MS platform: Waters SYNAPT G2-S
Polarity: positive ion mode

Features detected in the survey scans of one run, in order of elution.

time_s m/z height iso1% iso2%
91 137.071 2.3e3 - -
91 138.092 2.2e3 - -
91 165.103 1.6e3 - -
91 328.152 1.4e3 - -
91 240.087 1.4e3 - -
91 289.120 9.4e2 - -
91 286.127 7.5e2 - -
91 275.070 7.2e2 - -
91 341.171 6.6e2 - -
91 134.097 5.7e2 - -
92 336.155 6.4e3 - -
92 154.087 5.9e3 - -
92 121.029 4.5e3 - -
92 282.181 3.9e3 - -
92 295.127 3.3e3 - -
92 216.088 3.3e3 - -
92 207.113 3.2e3 - -
92 107.049 2.1e3 - -
92 320.160 1.8e3 - -
92 216.124 1.7e3 - -
92 153.055 1.7e3 - -
92 194.081 1.7e3 - -
92 294.137 1.4e3 - -
92 307.129 1.4e3 - -
92 268.081 1.3e3 - -
92 294.102 1.1e3 - -
92 230.117 1.1e3 - -
92 264.088 8.8e2 - -
92 372.200 7.9e2 - -
92 376.185 7.2e2 - -
92 133.065 6.2e2 - -
93 327.069 5.8e3 - -
93 126.055 5.0e3 - -
93 151.087 4.8e3 - -
93 364.139 2.8e3 - -
93 114.067 2.4e3 - -
93 295.165 2.2e3 - -
93 331.149 2.0e3 - -
93 101.060 1.9e3 - -
93 169.049 1.8e3 - -
93 148.112 1.7e3 - -
93 248.093 1.4e3 - -
93 173.128 1.2e3 - -
93 250.072 9.9e2 - -
93 303.072 7.3e2 - -
93 404.150 5.7e2 - -
94 197.092 3.8e3 - -
94 179.082 3.3e3 - -
94 193.050 2.3e3 - -
94 168.066 2.1e3 - -
94 234.079 1.6e3 - -
94 176.107 1.5e3 - -
94 291.134 1.1e3 - -
94 266.103 1.1e3 - -
95 236.056 6.3e3 - -
95 245.150 5.5e3 - -
95 140.107 4.6e3 - -
95 224.128 3.9e3 - -
95 197.129 3.0e3 - -
95 174.058 2.5e3 - -
95 155.107 2.0e3 - -
95 269.113 1.8e3 - -
95 302.160 1.8e3 - -
95 351.159 1.7e3 - -
95 193.134 1.4e3 - -
95 266.140 1.2e3 - -
95 239.103 1.1e3 - -
95 222.113 1.1e3 - -
95 439.084 1.1e3 - -
95 166.051 8.7e2 - -
96 132.102 6.4e3 - -
96 269.150 5.9e3 - -
96 208.061 4.8e3 - -
96 240.135 3.6e3 - -
96 241.071 3.2e3 - -
96 229.119 2.9e3 - -
96 186.113 2.8e3 - -
96 268.130 2.0e3 - -
96 164.107 1.9e3 - -
96 206.083 1.8e3 - -
96 171.113 1.7e3 - -
96 335.166 1.5e3 - -
96 181.050 1.2e3 - -
96 251.103 1.0e3 - -
96 259.111 8.5e2 - -
96 111.045 7.5e2 - -
96 321.145 7.0e2 - -
97 236.092 6.8e3 - -
97 286.140 6.1e3 - -
97 206.118 5.5e3 - -
97 205.097 4.4e3 - -
97 261.144 3.7e3 - -
97 383.151 3.6e3 - -
97 180.113 2.8e3 - -
97 165.093 2.6e3 - -
97 223.144 2.6e3 - -
97 197.081 2.3e3 - -
97 177.055 1.7e3 - -
97 290.068 1.3e3 - -
97 183.102 1.0e3 - -
